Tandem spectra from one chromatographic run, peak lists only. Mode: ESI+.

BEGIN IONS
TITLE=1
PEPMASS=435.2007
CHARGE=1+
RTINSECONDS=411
283.132 181
297.148 212
311.164 218
315.159 186
325.143 194
343.117 173
343.153 264
357.168 251
375.143 169
375.179 208
385.164 250
403.173 280
417.190 365
435.199 999
END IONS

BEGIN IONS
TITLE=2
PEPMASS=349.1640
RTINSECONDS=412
215.107 253
229.122 340
243.102 220
243.138 331
257.117 257
271.133 455
275.128 212
285.148 270
289.143 453
303.159 317
317.138 402
331.154 402
331.190 323
349.163 999
END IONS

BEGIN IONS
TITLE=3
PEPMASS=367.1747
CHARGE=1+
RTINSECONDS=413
215.107 495
229.122 627
243.138 445
247.133 470
257.117 496
271.132 449
275.128 487
289.143 637
307.154 448
317.138 458
321.169 415
335.148 584
349.163 499
367.173 999
END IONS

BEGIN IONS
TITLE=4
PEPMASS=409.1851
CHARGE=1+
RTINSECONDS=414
215.107 411
229.122 416
253.122 420
257.117 537
271.133 517
299.128 512
313.143 501
317.138 635
331.153 666
349.162 489
359.148 751
377.158 618
391.173 700
409.182 999
END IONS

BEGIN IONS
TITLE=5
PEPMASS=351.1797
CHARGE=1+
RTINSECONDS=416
231.101 452
245.117 394
245.153 370
255.138 339
259.096 345
259.133 352
273.148 545
287.164 357
291.122 378
291.159 351
301.143 376
319.153 442
333.169 491
351.179 999
END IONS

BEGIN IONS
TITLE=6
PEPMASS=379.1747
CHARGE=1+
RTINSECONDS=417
213.127 241
227.106 236
241.122 314
255.138 282
259.133 365
273.149 239
287.127 283
301.143 451
319.153 375
329.138 301
333.168 298
347.148 385
361.163 348
379.173 999
END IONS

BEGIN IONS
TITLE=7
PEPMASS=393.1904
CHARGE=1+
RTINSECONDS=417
227.107 367
241.122 333
255.138 384
297.148 300
301.144 354
315.158 644
329.174 303
333.132 340
333.169 399
343.154 480
347.184 329
361.163 458
375.179 516
393.189 999
END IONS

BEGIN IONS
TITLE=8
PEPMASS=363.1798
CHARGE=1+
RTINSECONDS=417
215.106 242
229.122 258
243.138 261
257.117 235
257.153 280
271.132 293
285.148 424
299.164 279
303.122 263
303.159 339
317.175 327
331.153 380
345.169 479
363.178 999
END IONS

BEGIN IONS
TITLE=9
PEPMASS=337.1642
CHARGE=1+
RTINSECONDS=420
189.091 216
203.107 219
217.122 281
231.101 213
231.138 270
235.133 290
245.117 299
259.133 320
277.143 304
287.127 215
291.158 232
305.138 316
319.154 305
337.162 999
END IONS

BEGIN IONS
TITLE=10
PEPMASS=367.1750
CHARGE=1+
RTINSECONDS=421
215.107 268
229.122 379
243.138 238
247.133 292
257.117 235
261.149 222
275.128 302
289.143 365
307.153 350
317.138 322
321.169 245
335.148 354
349.163 281
367.173 999
END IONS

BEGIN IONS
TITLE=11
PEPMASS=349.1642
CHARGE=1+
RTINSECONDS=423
215.107 205
229.122 333
243.138 313
257.117 191
257.153 193
271.133 406
271.169 237
285.148 204
289.143 338
303.159 318
317.138 369
331.154 391
331.190 292
349.163 999
END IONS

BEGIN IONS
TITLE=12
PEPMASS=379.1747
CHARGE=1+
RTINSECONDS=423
227.106 222
241.122 357
259.133 298
273.112 239
273.148 313
283.133 298
287.127 379
301.143 515
319.153 411
329.138 312
333.169 303
347.148 314
361.164 377
379.173 999
END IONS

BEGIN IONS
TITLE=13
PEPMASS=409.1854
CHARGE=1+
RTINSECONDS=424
101.060 546
229.122 449
271.133 503
285.148 534
299.128 536
313.143 530
317.139 459
331.153 682
349.163 519
359.148 540
359.184 532
377.158 520
391.174 533
409.182 999
END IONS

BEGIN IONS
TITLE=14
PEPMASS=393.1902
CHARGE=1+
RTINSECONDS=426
227.106 208
255.138 230
297.148 205
301.143 278
315.159 370
333.132 197
333.168 231
343.154 289
347.184 203
357.169 194
361.128 188
361.163 288
375.179 366
393.189 999
END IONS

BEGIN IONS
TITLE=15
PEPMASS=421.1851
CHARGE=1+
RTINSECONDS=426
109.065 169
255.137 186
265.122 165
269.117 169
283.132 219
311.128 164
325.143 167
329.138 209
343.153 271
361.164 241
371.149 218
389.158 259
403.174 278
421.184 999
END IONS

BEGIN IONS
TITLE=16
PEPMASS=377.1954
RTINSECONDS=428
81.070 346
243.138 308
257.117 380
285.148 368
299.128 354
299.164 437
317.138 441
317.174 371
327.158 356
331.190 311
345.133 318
345.169 329
359.184 452
377.194 999
END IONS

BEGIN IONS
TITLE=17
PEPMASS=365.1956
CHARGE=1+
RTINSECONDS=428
217.122 352
227.106 371
231.102 321
245.117 507
259.133 397
273.112 364
287.128 450
287.164 387
301.180 384
305.138 540
319.190 347
333.132 428
347.184 796
365.194 999
END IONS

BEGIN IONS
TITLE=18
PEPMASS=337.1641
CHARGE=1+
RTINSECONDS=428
171.117 226
189.091 221
203.107 219
217.122 316
231.101 193
231.138 277
245.117 285
259.133 361
277.143 308
287.128 258
291.159 212
305.138 315
319.154 324
337.163 999
END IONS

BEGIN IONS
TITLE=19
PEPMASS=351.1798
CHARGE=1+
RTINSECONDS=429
231.101 290
231.138 265
245.117 251
245.153 259
259.133 279
273.148 475
287.164 261
291.122 296
291.158 304
301.143 273
305.174 276
319.153 375
333.169 385
351.178 999
END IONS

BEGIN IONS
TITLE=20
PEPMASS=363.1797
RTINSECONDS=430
215.106 231
229.122 232
243.101 227
243.138 289
257.153 266
271.133 269
285.148 405
299.164 250
303.123 283
303.159 391
317.175 310
331.153 362
345.169 492
363.178 999
END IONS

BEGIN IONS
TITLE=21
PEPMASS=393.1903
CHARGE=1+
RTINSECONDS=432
227.107 227
241.122 218
255.138 267
269.153 220
273.148 227
287.164 234
297.148 237
301.143 273
315.158 381
333.169 258
343.153 229
361.164 372
375.180 394
393.189 999
END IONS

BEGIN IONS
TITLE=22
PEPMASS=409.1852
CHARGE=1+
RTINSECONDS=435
133.101 354
229.122 381
257.117 428
271.133 423
285.148 429
299.128 449
313.143 351
317.138 479
331.153 591
335.148 352
349.163 435
359.148 399
377.158 543
409.182 999
END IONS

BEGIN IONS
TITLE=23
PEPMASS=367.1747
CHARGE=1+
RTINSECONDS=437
201.091 390
215.107 494
229.122 587
233.117 400
243.138 442
247.133 474
257.117 416
275.128 562
289.143 699
307.153 466
317.138 446
335.148 472
349.162 416
367.173 999
END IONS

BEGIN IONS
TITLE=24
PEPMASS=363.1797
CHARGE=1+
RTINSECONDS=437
215.107 216
229.122 246
243.138 299
257.117 215
257.153 293
271.133 250
285.148 404
299.164 253
303.159 432
313.143 219
317.174 356
331.154 341
345.169 463
363.178 999
END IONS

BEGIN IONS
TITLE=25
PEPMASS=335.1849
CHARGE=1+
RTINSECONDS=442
167.070 334
187.111 261
215.107 332
215.143 243
229.122 313
243.138 246
257.117 338
257.153 337
275.128 379
275.164 306
303.122 269
303.159 378
317.175 396
335.184 999
END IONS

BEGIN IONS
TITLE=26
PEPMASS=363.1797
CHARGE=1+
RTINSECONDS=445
229.122 229
243.138 303
257.153 281
271.133 263
285.148 442
289.143 203
299.164 248
303.122 211
303.159 374
313.143 227
317.174 303
331.153 319
345.169 444
363.178 999
END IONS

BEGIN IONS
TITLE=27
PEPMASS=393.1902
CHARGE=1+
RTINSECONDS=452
213.127 213
227.106 204
241.122 222
255.138 253
273.148 225
297.148 210
301.143 288
315.159 367
319.153 202
333.169 276
343.154 253
361.164 268
375.179 246
393.189 999
END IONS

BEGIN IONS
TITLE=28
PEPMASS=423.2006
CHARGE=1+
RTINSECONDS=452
95.086 345
109.065 415
119.086 374
121.101 348
229.122 369
271.133 379
285.148 428
313.143 567
327.159 459
331.153 403
345.168 525
373.164 408
391.173 406
423.200 999
END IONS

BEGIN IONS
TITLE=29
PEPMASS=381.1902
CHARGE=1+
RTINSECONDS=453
119.086 500
173.096 504
215.106 506
229.122 542
243.138 667
257.117 501
285.148 591
289.107 504
289.143 561
303.159 749
331.153 684
349.163 674
363.178 547
381.186 999
END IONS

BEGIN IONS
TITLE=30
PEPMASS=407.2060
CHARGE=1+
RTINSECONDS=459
241.122 211
269.153 241
297.148 203
301.143 205
315.159 207
329.138 225
329.174 318
347.148 262
347.183 225
357.169 237
375.143 203
375.180 297
389.194 264
407.204 999
END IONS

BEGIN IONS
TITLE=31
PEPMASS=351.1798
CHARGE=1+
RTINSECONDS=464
213.127 140
231.101 146
231.138 207
241.122 160
245.117 163
245.153 165
259.133 183
273.148 249
291.158 220
301.143 187
305.174 165
319.153 247
333.168 195
351.178 999
END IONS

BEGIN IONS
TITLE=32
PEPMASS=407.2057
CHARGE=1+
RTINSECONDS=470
107.086 288
173.096 294
241.122 313
255.137 304
269.154 338
287.127 283
297.148 322
315.158 319
329.138 300
329.174 410
357.169 376
375.179 325
389.194 401
407.204 999
END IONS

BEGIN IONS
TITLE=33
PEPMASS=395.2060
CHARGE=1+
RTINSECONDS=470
119.086 618
215.106 651
257.117 727
257.153 621
285.112 646
285.148 652
299.164 617
303.123 672
303.159 612
317.175 759
335.147 792
345.133 615
363.179 705
395.204 999
END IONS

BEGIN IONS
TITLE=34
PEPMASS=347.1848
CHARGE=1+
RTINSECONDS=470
227.106 234
227.143 199
241.122 213
241.158 209
248.136 240
255.138 239
269.153 320
280.162 271
287.128 257
287.164 340
301.180 269
315.158 338
329.174 432
347.184 999
END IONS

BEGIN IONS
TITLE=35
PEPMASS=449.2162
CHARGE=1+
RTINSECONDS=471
93.070 210
107.086 234
133.101 210
157.101 193
173.096 188
339.159 276
353.173 189
357.169 234
371.184 301
389.195 200
399.180 291
417.190 258
431.206 268
449.214 999
END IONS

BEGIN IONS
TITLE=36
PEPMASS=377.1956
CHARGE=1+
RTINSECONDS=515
81.070 162
107.086 180
239.143 200
243.138 166
257.153 204
271.169 166
285.149 195
299.164 365
317.174 237
327.159 206
331.190 164
345.169 363
359.184 239
377.194 999
END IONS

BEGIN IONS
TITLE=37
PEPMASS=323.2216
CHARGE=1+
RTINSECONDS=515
57.071 723
81.070 536
95.086 729
109.065 446
113.096 506
119.086 529
133.101 497
231.174 679
263.164 731
273.185 895
291.159 469
291.195 698
305.211 792
323.220 999
END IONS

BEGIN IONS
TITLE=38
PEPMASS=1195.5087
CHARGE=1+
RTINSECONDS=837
601.263 142
617.236 999
1195.510 418
END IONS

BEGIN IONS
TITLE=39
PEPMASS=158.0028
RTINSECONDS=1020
53.940 40
58.066 44
75.936 90
93.946 59
97.008 241
102.092 124
106.992 326
111.969 213
116.962 216
125.003 999
129.979 133
134.972 328
END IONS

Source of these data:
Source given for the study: environmental samples
MS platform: QExactive+
Treatment: DOM plus low algal extract (5 ug)
Material: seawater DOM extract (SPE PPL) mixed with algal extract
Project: DOM LCMS Interlab Ring Trial - Lab 9
Repository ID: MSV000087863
